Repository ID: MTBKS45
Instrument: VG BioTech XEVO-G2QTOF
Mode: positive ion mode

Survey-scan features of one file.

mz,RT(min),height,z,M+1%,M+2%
182.985,10.64,4.7e2,-,-,-
154.966,10.65,4.9e2,-,-,-
149.021,10.65,3.1e2,-,-,-
143.957,10.65,3.3e2,-,-,-
284.911,10.65,3.3e2,-,-,-
156.988,10.65,3.5e2,-,-,-
178.990,10.66,3.5e2,-,-,-
186.959,10.66,3.2e2,-,-,-
149.024,10.67,3.1e2,-,-,-
149.988,10.68,3.5e2,-,-,-
182.984,10.68,3.6e2,-,-,-
149.986,10.68,3.2e2,-,-,-
126.973,10.68,3.2e2,-,-,-
171.148,10.68,3.2e2,-,-,-
141.982,10.69,4.4e2,-,-,-
154.966,10.69,3.0e2,-,-,-
186.956,10.70,4.2e2,-,-,-
143.960,10.70,2.7e2,-,-,-
158.961,10.70,5.3e2,-,-,-
141.958,10.71,2.9e2,-,-,-
186.979,10.72,2.8e2,-,-,-
224.989,10.72,2.7e2,-,-,-
141.981,10.73,2.8e2,-,-,-
284.914,10.73,2.7e2,-,-,-
126.975,10.73,3.0e2,-,-,-
186.982,10.74,4.9e2,-,-,-
141.983,10.74,2.8e2,-,-,-
182.986,10.75,4.9e2,-,-,-
284.908,10.75,2.8e2,-,-,-
182.982,10.75,3.4e2,-,-,-
195.993,10.76,5.2e2,-,-,-
112.522,10.76,3.0e2,-,-,-
113.017,10.76,3.6e2,-,-,-
143.961,10.76,2.8e2,-,-,-
186.954,10.76,4.2e2,-,-,-
149.987,10.76,3.0e2,-,-,-
154.989,10.76,2.8e2,-,-,-
112.519,10.78,4.8e2,-,-,-
154.969,10.78,2.9e2,-,-,-
223.991,10.80,4.5e2,-,-,-
182.987,10.80,3.4e2,-,-,-
186.957,10.80,3.0e2,-,-,-
112.519,10.80,4.3e2,-,-,-
144.981,10.80,2.7e2,-,-,-
186.982,10.81,5.2e2,-,-,-
139.988,10.81,5.6e2,-,-,-
195.994,10.81,3.4e2,-,-,-
113.016,10.81,4.9e2,-,-,-
182.985,10.81,3.4e2,-,-,-
223.988,10.82,4.1e2,-,-,-
110.521,10.82,3.0e2,-,-,-
141.983,10.83,3.2e2,-,-,-
158.960,10.83,4.0e2,-,-,-
284.911,10.83,3.3e2,-,-,-
139.988,10.83,4.9e2,-,-,-
101.071,10.84,2.8e2,-,-,-
223.986,10.84,6.0e2,-,-,-
550.429,10.86,5.5e2,1,25,-
368.423,10.86,4.9e2,1,29,-
111.524,10.86,3.5e2,-,-,-
368.428,10.86,3.6e2,-,-,-
174.126,10.86,2.6e2,-,-,-
111.522,10.88,5.8e2,-,-,-
354.283,10.88,4.5e2,-,-,-
550.427,10.88,3.0e2,-,-,-
502.374,10.89,3.7e2,-,-,-
101.069,10.89,3.3e2,-,-,-
139.988,10.89,5.3e2,-,-,-
140.996,10.89,3.1e2,-,-,-
174.129,10.89,2.8e2,-,-,-
640.282,10.89,5.6e2,1,29,-
111.519,10.89,4.0e2,-,-,-
112.517,10.89,3.2e2,-,-,-
693.625,10.90,4.6e2,-,-,-
284.909,10.90,4.8e2,-,-,-
219.173,10.90,3.3e2,-,-,-
329.154,10.90,2.8e2,1,29,-
640.294,10.90,3.8e2,-,-,-
622.469,10.90,3.0e2,-,-,-
205.084,10.90,2.8e2,-,-,-
235.169,10.90,2.8e2,-,-,-
200.176,10.90,4.5e2,-,-,-
113.017,10.91,3.6e2,-,-,-
273.099,10.91,2.7e2,-,-,-
223.988,10.91,5.1e2,-,-,-
614.493,10.91,4.2e2,-,-,-
214.090,10.91,2.7e2,-,-,-
329.162,10.91,5.1e2,-,-,-
354.288,10.91,4.6e2,-,-,-
184.984,10.91,3.5e2,-,-,-
570.599,10.91,3.7e2,-,-,-
284.914,10.92,4.9e2,-,-,-
112.520,10.92,2.7e2,-,-,-
196.063,10.92,3.9e2,-,-,-
339.350,10.92,2.6e2,-,-,-
205.086,10.93,3.6e2,-,-,-
329.165,10.93,2.6e2,-,-,-
655.271,10.93,4.1e2,-,-,-
228.234,10.93,3.4e2,-,-,-
179.063,10.93,2.8e2,-,-,-
